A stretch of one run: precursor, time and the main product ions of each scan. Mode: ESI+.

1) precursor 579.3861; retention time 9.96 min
109.103	7,
170.960	8,
181.081	10,
184.886	7,
195.086	9,
211.065	7,
211.098	7,
213.081	8,
213.119	7,
248.156	8,
255.122	8,
276.092	9,
277.199	8,
281.292	7,
282.287	7,
301.141	8,
320.891	7,
323.338	8,
336.364	7,
346.779	8,
378.940	8,
405.214	7,
434.240	7,
465.237	15,
465.307	8,
466.251	17,
468.265	14,
487.455	7,
537.316	9,
537.399	8,
545.475	8,
563.379	7,
576.510	7,
576.897	12,
577.377	62,
579.384	100

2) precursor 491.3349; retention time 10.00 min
131.006	9,
135.115	10,
147.002	12,
182.897	9,
183.115	15,
184.891	12,
205.005	15,
227.184	9,
237.097	10,
258.151	8,
266.983	11,
274.813	10,
278.791	11,
282.845	9,
287.842	12,
343.129	10,
343.280	8,
352.221	9,
363.790	8,
370.234	13,
372.663	10,
373.300	10,
378.187	11,
379.212	33,
380.213	20,
409.126	12,
415.354	13,
426.816	12,
445.246	9,
459.141	10,
474.114	10,
475.366	16,
489.311	21,
489.368	22,
489.452	11,
491.332	100

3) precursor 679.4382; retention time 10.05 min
115.084	13,
135.093	14,
173.870	15,
221.085	19,
222.080	16,
239.089	25,
240.102	16,
291.152	14,
293.180	17,
295.158	13,
299.990	14,
315.175	14,
339.121	13,
339.352	14,
341.193	13,
362.164	14,
383.939	14,
439.199	18,
452.281	13,
465.326	16,
477.315	31,
478.318	17,
481.324	15,
495.257	21,
496.338	14,
507.285	15,
535.474	14,
551.343	16,
552.324	28,
577.456	24,
607.383	25,
620.435	15,
663.453	38,
664.474	13,
677.418	51,
679.437	100

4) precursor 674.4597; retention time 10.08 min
81.068	14,
95.083	13,
135.006	13,
158.158	18,
182.075	14,
184.894	16,
186.120	18,
200.165	27,
216.150	15,
237.076	44,
239.091	34,
255.097	16,
263.095	13,
266.158	14,
292.117	15,
320.143	15,
323.106	15,
362.940	14,
368.193	13,
383.119	13,
393.235	15,
419.255	13,
447.673	16,
447.723	13,
473.269	13,
480.763	13,
535.475	13,
563.298	13,
565.300	22,
606.424	14,
612.441	13,
617.407	38,
646.416	15,
672.440	34,
672.503	18,
674.461	100

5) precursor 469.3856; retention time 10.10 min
153.050	6,
158.083	4,
172.121	6,
176.063	5,
184.885	6,
189.012	8,
212.232	7,
221.091	6,
235.269	7,
278.210	4,
289.307	6,
302.779	7,
323.303	4,
328.301	8,
352.806	5,
355.078	5,
369.087	9,
369.216	6,
385.270	7,
392.121	7,
399.826	7,
400.335	6,
425.269	6,
434.729	5,
452.692	4,
459.706	5,
466.341	7,
466.549	6,
467.346	9,
469.386	100

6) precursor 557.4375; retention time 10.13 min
117.065	7,
117.093	11,
132.088	7,
143.083	7,
168.092	7,
213.091	8,
230.144	9,
279.162	10,
303.125	8,
303.717	11,
304.309	8,
342.296	6,
378.139	7,
383.217	9,
399.313	8,
415.199	6,
448.270	10,
449.268	15,
451.981	6,
480.972	7,
482.084	7,
494.993	11,
495.347	7,
495.378	6,
496.245	6,
499.363	7,
499.799	6,
537.864	9,
539.410	11,
543.420	10,
554.388	8,
554.973	7,
555.369	6,
555.403	7,
555.549	6,
557.438	100

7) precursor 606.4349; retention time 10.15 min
117.067	4,
188.116	5,
191.144	6,
192.069	6,
199.112	7,
207.145	5,
217.121	7,
218.160	4,
219.138	6,
235.134	10,
250.176	5,
258.148	10,
258.178	5,
259.158	6,
260.159	7,
263.127	5,
276.159	38,
276.202	4,
277.162	13,
278.160	5,
304.156	21,
304.202	6,
322.165	100,
323.168	37,
324.168	9,
416.276	5,
417.348	4,
434.291	17,
435.293	9,
436.290	4,
546.426	8,
547.410	5,
603.362	5,
603.415	6,
604.419	5,
606.431	10

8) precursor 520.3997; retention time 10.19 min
77.006	8,
133.106	11,
147.856	7,
149.098	25,
163.071	7,
181.118	18,
186.799	7,
187.063	8,
187.155	7,
190.121	13,
191.105	12,
191.131	10,
194.074	7,
208.056	8,
208.133	7,
209.121	11,
219.101	8,
232.134	31,
234.161	8,
237.116	9,
242.168	8,
250.142	100,
250.177	11,
250.268	7,
251.146	17,
252.150	11,
252.872	8,
260.130	9,
278.140	31,
279.139	7,
296.151	21,
297.116	10,
408.275	15,
409.278	8,
517.463	7,
520.399	45

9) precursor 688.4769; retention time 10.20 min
95.087	5,
164.019	6,
169.057	5,
203.128	5,
205.083	5,
207.108	5,
242.285	8,
251.091	8,
253.107	5,
307.160	5,
308.150	9,
313.214	5,
352.791	5,
474.351	5,
497.837	5,
516.397	5,
517.342	5,
519.301	5,
520.311	5,
545.527	5,
548.488	5,
549.484	10,
550.497	6,
551.503	17,
574.343	6,
574.498	5,
576.360	7,
577.336	5,
577.427	5,
582.972	6,
621.443	6,
628.447	5,
632.443	7,
685.442	11,
686.455	20,
688.477	100

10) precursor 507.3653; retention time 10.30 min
95.087	11,
135.003	7,
138.133	9,
157.017	11,
193.050	8,
211.066	12,
232.184	10,
240.225	9,
242.854	8,
254.242	9,
277.120	9,
281.101	15,
284.083	9,
305.034	8,
312.341	12,
330.118	9,
330.768	7,
373.164	10,
381.206	10,
383.192	10,
393.228	7,
394.230	7,
394.272	6,
395.240	29,
397.246	7,
441.319	7,
445.324	8,
452.408	8,
465.294	9,
491.421	8,
492.470	9,
505.292	15,
505.351	12,
505.472	11,
505.510	8,
507.364	100

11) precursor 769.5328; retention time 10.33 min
159.002	11,
176.797	10,
178.132	10,
178.796	9,
184.889	9,
261.917	12,
264.125	10,
265.144	12,
265.170	12,
273.196	11,
311.004	9,
315.199	11,
323.152	9,
334.170	24,
343.203	11,
350.179	10,
389.208	22,
390.215	10,
394.182	12,
408.217	9,
408.306	10,
416.249	9,
422.250	11,
430.295	24,
455.535	10,
465.719	10,
466.358	11,
477.312	24,
486.297	9,
546.679	10,
586.491	10,
605.404	15,
639.400	10,
759.397	10,
767.496	18,
769.535	100

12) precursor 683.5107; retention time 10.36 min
117.080	19,
120.967	18,
211.097	20,
245.134	17,
251.088	30,
262.143	28,
272.133	17,
284.813	20,
288.108	28,
288.120	25,
289.122	16,
290.136	32,
302.207	20,
306.136	24,
308.151	100,
325.161	16,
340.284	16,
344.983	18,
352.795	29,
354.234	15,
362.192	18,
383.213	15,
385.278	20,
459.387	17,
470.308	16,
514.312	22,
516.338	16,
519.366	94,
520.369	46,
523.463	16,
551.326	25,
574.324	23,
607.384	20,
626.450	21,
628.456	20,
645.369	15

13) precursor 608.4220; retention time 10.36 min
152.080	25,
153.092	13,
159.059	11,
161.059	12,
179.068	22,
198.089	12,
207.066	32,
207.134	12,
216.081	13,
225.076	40,
227.091	51,
228.097	14,
252.879	12,
281.138	11,
283.143	12,
293.185	14,
304.969	13,
310.311	11,
311.287	13,
322.171	15,
371.154	16,
422.217	14,
433.263	19,
463.264	11,
493.279	23,
494.288	16,
495.292	26,
545.381	28,
547.400	29,
548.568	13,
555.823	12,
575.762	12,
584.933	11,
605.404	96,
606.404	100,
608.419	87

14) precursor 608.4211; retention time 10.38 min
135.085	10,
144.088	10,
149.131	10,
153.097	10,
176.066	11,
189.053	10,
199.158	9,
207.064	22,
208.065	9,
209.080	14,
226.084	19,
227.091	39,
239.056	10,
251.200	10,
255.227	12,
276.158	9,
281.296	9,
282.282	31,
327.334	12,
381.155	23,
433.256	12,
434.255	13,
435.284	10,
494.282	11,
495.291	19,
496.298	12,
496.339	10,
545.382	20,
546.385	13,
547.395	16,
548.398	11,
564.574	10,
605.401	100,
605.490	15,
606.402	65,
608.422	75

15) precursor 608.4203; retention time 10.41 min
87.043	19,
105.035	21,
109.107	20,
132.102	24,
133.063	20,
151.076	18,
161.059	28,
175.038	24,
179.080	17,
181.126	20,
198.119	21,
223.067	19,
225.075	54,
227.093	41,
239.054	25,
264.012	18,
277.166	18,
299.296	18,
311.312	18,
321.122	19,
322.170	22,
337.199	20,
344.267	20,
367.221	26,
433.205	19,
493.277	23,
494.271	20,
495.292	38,
496.297	43,
545.384	22,
546.406	29,
547.388	29,
605.399	64,
606.402	67,
606.482	20,
608.421	100

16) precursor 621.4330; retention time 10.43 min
91.868	6,
163.050	7,
185.893	8,
199.127	8,
206.153	6,
208.900	7,
234.142	6,
256.170	6,
262.145	6,
284.817	6,
291.230	8,
343.968	6,
349.249	6,
368.353	7,
390.775	6,
395.126	6,
427.300	7,
437.202	6,
448.413	8,
453.212	8,
456.001	7,
463.317	7,
471.282	8,
495.295	7,
559.497	6,
574.373	9,
578.010	7,
617.805	7,
618.421	19,
618.615	7,
618.902	9,
619.117	8,
619.363	44,
619.456	6,
619.555	6,
621.431	100

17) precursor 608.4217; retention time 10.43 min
117.089	11,
119.089	11,
137.132	10,
143.102	11,
146.915	11,
184.902	14,
200.956	12,
209.087	15,
210.082	13,
225.073	30,
227.097	11,
239.053	10,
264.161	10,
266.995	11,
281.052	17,
281.139	10,
282.287	10,
283.216	11,
295.965	10,
310.308	13,
368.235	11,
370.968	10,
371.772	11,
383.164	13,
424.461	12,
493.283	12,
495.294	26,
497.280	17,
546.373	18,
548.381	12,
605.107	15,
605.401	54,
605.443	33,
606.404	49,
606.450	11,
608.419	100

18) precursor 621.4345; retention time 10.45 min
158.959	8,
162.049	9,
165.090	10,
173.126	9,
175.054	9,
181.951	10,
195.103	8,
209.078	10,
211.092	8,
213.008	10,
220.105	9,
226.145	10,
262.116	12,
264.138	11,
273.187	10,
287.029	8,
299.144	8,
305.146	10,
318.293	8,
321.072	11,
323.163	8,
336.812	11,
385.180	8,
415.021	9,
420.335	8,
488.417	10,
565.362	10,
575.422	11,
579.478	9,
592.166	9,
618.418	9,
618.458	14,
618.532	11,
619.383	49,
619.478	10,
621.434	100

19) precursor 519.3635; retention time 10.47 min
49.916	12,
85.100	16,
109.069	12,
129.071	12,
132.987	10,
134.019	10,
145.104	12,
159.111	13,
174.841	13,
184.892	10,
187.157	12,
212.164	11,
217.107	12,
218.918	10,
219.209	14,
250.141	11,
251.049	10,
254.191	11,
295.113	11,
307.107	15,
328.156	11,
331.137	12,
349.233	11,
363.168	22,
364.170	17,
371.361	11,
385.382	12,
407.241	70,
408.240	15,
461.358	11,
479.326	13,
516.359	15,
517.226	11,
517.328	12,
517.443	13,
519.363	100

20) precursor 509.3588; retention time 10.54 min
105.073	7,
107.966	6,
117.097	8,
163.050	8,
163.146	5,
175.146	6,
210.119	6,
216.919	6,
218.127	7,
224.905	7,
252.878	5,
260.852	7,
284.813	5,
285.810	5,
289.776	7,
318.789	5,
323.952	8,
343.248	6,
347.208	6,
359.061	7,
379.775	6,
381.804	7,
383.071	8,
385.881	5,
397.233	13,
398.231	13,
406.799	6,
408.782	5,
467.344	5,
469.375	6,
469.560	6,
470.325	8,
506.334	6,
507.326	7,
507.475	5,
509.359	100

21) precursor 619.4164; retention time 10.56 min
90.980	19,
115.077	19,
124.078	23,
128.954	19,
132.103	19,
135.003	23,
137.095	24,
156.087	20,
158.964	16,
178.105	18,
203.173	21,
216.954	31,
226.946	20,
231.065	21,
239.091	19,
251.166	19,
331.228	18,
434.256	24,
500.470	18,
510.333	19,
530.970	17,
538.421	19,
538.458	18,
556.486	17,
559.379	20,
560.411	17,
573.350	24,
581.455	18,
594.372	19,
599.448	24,
615.574	21,
616.456	22,
616.575	17,
617.406	23,
617.905	26,
619.418	100

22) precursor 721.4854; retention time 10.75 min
90.978	14,
91.071	13,
107.094	12,
123.114	15,
154.055	12,
161.018	12,
176.068	12,
195.103	14,
203.130	12,
219.092	17,
221.082	12,
233.173	12,
247.052	15,
267.087	21,
279.123	12,
279.157	22,
282.979	13,
283.085	14,
335.006	13,
341.161	12,
413.221	12,
449.256	12,
475.226	13,
477.218	14,
577.521	55,
577.619	14,
578.517	15,
585.461	12,
585.543	12,
609.357	13,
660.488	17,
661.470	23,
685.422	17,
711.313	12,
719.468	50,
721.488	100

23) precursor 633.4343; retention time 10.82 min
90.976	9,
140.067	9,
158.964	8,
168.894	8,
174.014	7,
175.039	8,
177.115	7,
199.175	8,
228.955	7,
241.206	9,
335.108	10,
353.113	7,
362.937	11,
383.100	7,
391.173	8,
409.180	10,
410.193	7,
435.260	7,
445.392	11,
448.334	7,
486.447	8,
489.353	8,
512.389	8,
521.312	41,
521.427	9,
522.309	12,
523.311	11,
536.593	7,
577.374	8,
586.404	7,
592.481	8,
593.347	9,
629.352	10,
630.589	8,
631.407	16,
633.436	100

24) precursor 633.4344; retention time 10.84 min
123.079	6,
158.026	6,
160.950	6,
176.066	6,
184.889	6,
200.947	5,
201.048	7,
206.899	5,
226.953	5,
241.079	5,
248.003	6,
269.131	5,
283.082	5,
341.297	6,
367.176	5,
409.191	11,
410.184	5,
421.255	5,
431.222	6,
465.415	5,
469.209	8,
477.317	6,
503.696	6,
509.315	6,
521.308	37,
522.309	10,
523.319	5,
553.968	5,
564.437	6,
578.374	6,
583.016	5,
603.194	8,
619.442	5,
631.413	11,
631.470	6,
633.435	100

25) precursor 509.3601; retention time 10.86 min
89.060	9,
106.963	6,
107.969	6,
123.110	6,
155.067	5,
156.137	6,
181.044	6,
181.938	6,
184.885	5,
184.918	6,
191.130	5,
200.873	6,
201.093	7,
249.068	8,
283.306	5,
285.112	8,
309.216	6,
316.809	6,
324.205	6,
356.184	6,
371.156	5,
394.818	6,
395.245	6,
397.234	29,
398.236	23,
399.214	7,
399.246	11,
400.765	6,
407.418	6,
412.764	6,
427.798	7,
432.415	6,
469.394	6,
491.894	6,
506.340	5,
509.361	100

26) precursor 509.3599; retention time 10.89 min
80.949	9,
95.085	11,
114.097	13,
140.979	10,
157.082	11,
162.049	8,
175.031	9,
176.066	8,
177.120	9,
206.899	8,
207.137	11,
216.148	11,
218.919	9,
235.892	11,
286.111	8,
301.207	8,
317.928	9,
323.181	8,
335.927	10,
337.207	8,
340.805	9,
354.324	10,
356.214	10,
397.237	43,
397.394	13,
398.244	15,
399.237	8,
407.102	9,
408.049	10,
428.707	8,
450.981	10,
469.330	9,
470.335	14,
486.324	11,
489.802	8,
509.362	100

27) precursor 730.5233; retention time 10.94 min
112.120	9,
142.034	10,
143.140	8,
158.125	11,
165.013	9,
206.138	22,
210.120	11,
215.068	8,
222.222	9,
227.969	8,
234.021	9,
251.234	9,
258.160	9,
279.086	9,
297.101	9,
335.151	9,
352.817	9,
353.141	9,
355.166	11,
380.311	8,
427.304	8,
458.173	10,
475.278	9,
586.508	9,
589.524	11,
618.387	9,
673.459	11,
689.465	10,
726.496	9,
727.463	18,
727.509	8,
727.983	14,
728.509	26,
728.613	10,
728.997	10,
730.524	100

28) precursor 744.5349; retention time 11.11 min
132.102	11,
164.010	17,
175.031	14,
176.062	13,
197.003	11,
200.124	11,
200.948	13,
206.096	14,
211.060	11,
216.925	10,
221.221	10,
239.240	10,
254.074	15,
273.113	15,
275.009	11,
280.149	10,
308.147	21,
343.208	10,
351.168	13,
368.871	11,
372.105	10,
402.816	11,
489.329	12,
492.245	10,
572.387	10,
575.001	12,
577.530	12,
599.491	10,
603.530	23,
607.377	11,
636.406	10,
645.371	16,
670.619	11,
741.678	12,
742.521	25,
744.534	100

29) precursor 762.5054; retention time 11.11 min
99.078	13,
150.078	15,
175.138	13,
200.117	16,
201.121	16,
204.151	14,
215.160	13,
226.958	14,
229.156	15,
236.163	12,
244.175	14,
257.154	15,
277.162	16,
291.216	24,
316.203	18,
316.227	13,
325.213	14,
354.970	14,
414.044	12,
422.881	12,
440.262	14,
456.378	12,
501.234	12,
514.373	16,
577.344	12,
592.048	12,
626.958	16,
649.405	13,
657.367	14,
682.449	13,
708.926	13,
759.558	19,
760.024	19,
760.502	21,
760.797	12,
762.503	100

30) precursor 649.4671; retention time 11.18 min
83.087	3,
139.073	2,
149.099	3,
158.829	3,
167.072	7,
183.064	3,
185.078	3,
190.124	3,
193.051	3,
195.063	4,
207.134	3,
211.061	7,
213.075	20,
214.076	5,
226.166	3,
226.949	3,
229.073	9,
240.142	3,
259.145	2,
304.159	3,
312.848	3,
332.221	3,
407.209	3,
423.204	4,
425.218	6,
475.311	5,
477.322	9,
478.323	3,
535.327	14,
537.340	16,
538.343	8,
539.340	3,
589.445	10,
590.442	4,
647.451	61,
649.468	100

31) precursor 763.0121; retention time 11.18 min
47.058	32,
86.097	40,
97.065	42,
104.984	40,
133.084	33,
145.084	62,
157.121	33,
158.131	39,
175.128	41,
177.118	40,
200.122	39,
206.139	100,
213.087	40,
215.170	31,
216.926	52,
261.956	43,
264.181	74,
270.974	33,
287.687	38,
293.216	32,
395.902	36,
420.901	34,
430.919	34,
442.867	39,
450.851	36,
481.876	35,
490.939	33,
493.139	35,
510.924	33,
586.805	33,
595.825	53,
629.473	33,
647.399	35,
695.980	35,
761.456	35,
763.002	90

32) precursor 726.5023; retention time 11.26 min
83.087	42,
142.961	39,
145.993	33,
164.007	47,
174.050	36,
176.065	31,
190.927	29,
208.137	37,
209.118	37,
216.138	29,
235.040	34,
240.095	32,
292.017	32,
293.174	80,
294.136	100,
305.274	36,
308.146	32,
325.263	31,
350.263	33,
369.082	38,
418.998	37,
428.220	29,
439.274	29,
509.305	36,
556.955	34,
557.039	32,
563.503	42,
565.427	34,
618.404	32,
651.738	42,
666.541	54,
684.463	41,
685.424	43,
685.512	33,
686.443	63,
726.508	44

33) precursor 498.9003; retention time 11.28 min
90.978	16,
135.080	16,
145.087	16,
151.138	13,
158.962	38,
158.994	15,
162.053	17,
176.065	16,
198.911	15,
200.195	19,
216.978	12,
217.101	15,
218.918	12,
226.951	100,
255.220	12,
264.849	17,
269.176	13,
296.992	11,
298.024	13,
320.866	13,
336.936	11,
362.982	16,
368.991	11,
399.238	16,
440.989	16,
443.146	18,
469.307	16,
482.477	12,
494.564	12,
496.322	18,
496.365	12,
496.538	12,
497.039	16,
497.291	12,
497.333	18,
497.361	22

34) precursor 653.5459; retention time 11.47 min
95.006	17,
115.084	17,
135.004	18,
165.059	18,
168.105	31,
179.065	15,
186.129	18,
190.126	17,
190.905	18,
192.138	32,
216.925	29,
218.113	18,
225.074	23,
225.103	20,
226.946	20,
237.109	25,
238.146	16,
249.072	15,
262.111	21,
264.127	100,
265.129	33,
280.125	30,
280.160	17,
282.133	20,
298.275	23,
380.339	16,
380.858	17,
414.227	15,
430.026	18,
432.235	24,
495.906	15,
496.947	15,
544.365	55,
545.360	20,
546.373	25,
651.467	17

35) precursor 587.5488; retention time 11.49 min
112.900	9,
123.046	11,
132.985	10,
160.033	9,
162.051	12,
175.043	13,
177.072	11,
184.897	11,
216.924	10,
218.936	13,
226.949	19,
246.989	12,
294.940	11,
310.083	12,
324.907	9,
347.283	11,
352.119	11,
372.965	9,
380.974	11,
382.881	9,
386.988	12,
406.924	12,
415.247	11,
450.752	12,
460.141	9,
477.330	11,
488.535	9,
510.266	13,
537.389	10,
542.429	11,
549.368	13,
574.373	16,
584.874	13,
585.484	11,
585.537	15,
587.547	100

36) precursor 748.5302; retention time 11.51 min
121.106	13,
158.960	15,
164.008	13,
167.976	13,
169.984	14,
176.073	12,
190.087	14,
191.155	14,
244.170	12,
251.093	37,
252.091	12,
312.053	14,
338.152	16,
339.307	13,
405.967	13,
411.202	13,
424.271	12,
483.377	12,
511.245	13,
554.398	13,
634.243	14,
635.761	12,
637.617	12,
666.526	37,
667.539	21,
668.528	20,
684.521	13,
688.508	54,
688.613	12,
689.519	28,
690.519	12,
691.520	20,
744.536	36,
745.542	34,
746.535	18,
748.534	100

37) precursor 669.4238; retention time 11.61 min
87.042	16,
125.085	19,
157.122	19,
188.097	22,
195.099	15,
200.949	18,
203.127	17,
205.950	18,
208.894	17,
226.951	100,
232.893	15,
235.906	20,
245.086	17,
268.941	18,
341.306	15,
362.923	35,
377.883	15,
405.950	15,
409.945	19,
429.274	18,
432.960	15,
466.215	18,
469.397	19,
493.388	18,
500.736	16,
525.483	18,
531.245	16,
584.969	15,
629.371	80,
629.519	18,
630.374	39,
631.383	26,
649.430	18,
666.533	17,
666.635	15,
667.591	16

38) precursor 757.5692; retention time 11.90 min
82.948	10,
102.912	11,
118.087	9,
125.123	10,
169.890	9,
175.035	9,
184.888	9,
189.994	9,
200.985	9,
209.791	12,
216.925	11,
223.054	10,
226.951	9,
227.024	12,
265.023	8,
289.252	9,
320.943	10,
335.263	9,
352.891	8,
374.094	8,
403.239	9,
429.039	12,
445.118	9,
464.971	10,
482.987	9,
522.393	9,
534.370	8,
553.377	9,
612.946	10,
640.631	10,
646.476	9,
685.996	9,
733.984	11,
753.533	10,
755.578	13,
757.568	100

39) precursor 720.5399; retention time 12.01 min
85.995	18,
87.044	53,
93.068	16,
95.083	20,
109.101	18,
125.878	22,
175.130	16,
176.063	23,
208.885	20,
216.919	30,
226.949	26,
229.012	17,
230.986	18,
234.160	16,
242.926	17,
243.943	17,
258.169	26,
273.186	19,
312.088	16,
355.151	16,
420.885	16,
423.762	21,
452.306	27,
497.268	26,
530.403	19,
548.288	16,
548.409	18,
549.387	16,
551.322	17,
564.438	19,
577.523	46,
578.527	24,
589.059	18,
608.404	20,
611.418	19,
720.535	100

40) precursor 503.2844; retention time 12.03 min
106.954	9,
132.988	10,
135.003	12,
140.128	8,
161.038	10,
162.052	10,
175.007	9,
175.031	13,
176.036	8,
178.047	9,
184.885	9,
187.155	8,
199.186	10,
203.184	8,
206.893	9,
231.110	12,
241.997	9,
250.192	8,
252.970	9,
260.172	9,
262.148	14,
320.858	13,
328.228	10,
390.256	8,
399.233	10,
401.333	9,
413.277	11,
417.173	9,
457.273	18,
458.277	15,
458.981	8,
461.348	11,
500.403	9,
501.350	8,
501.520	10,
503.281	100

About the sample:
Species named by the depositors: Homo sapiens
MS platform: maXis
Preparation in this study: Isolates grown on Todd Hewitt agar plates, extracted and analyzed by LC-MS on a maXis qTOF.
Sample: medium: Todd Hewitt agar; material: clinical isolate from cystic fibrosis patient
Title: CF Strains Todd Hewitt Agar
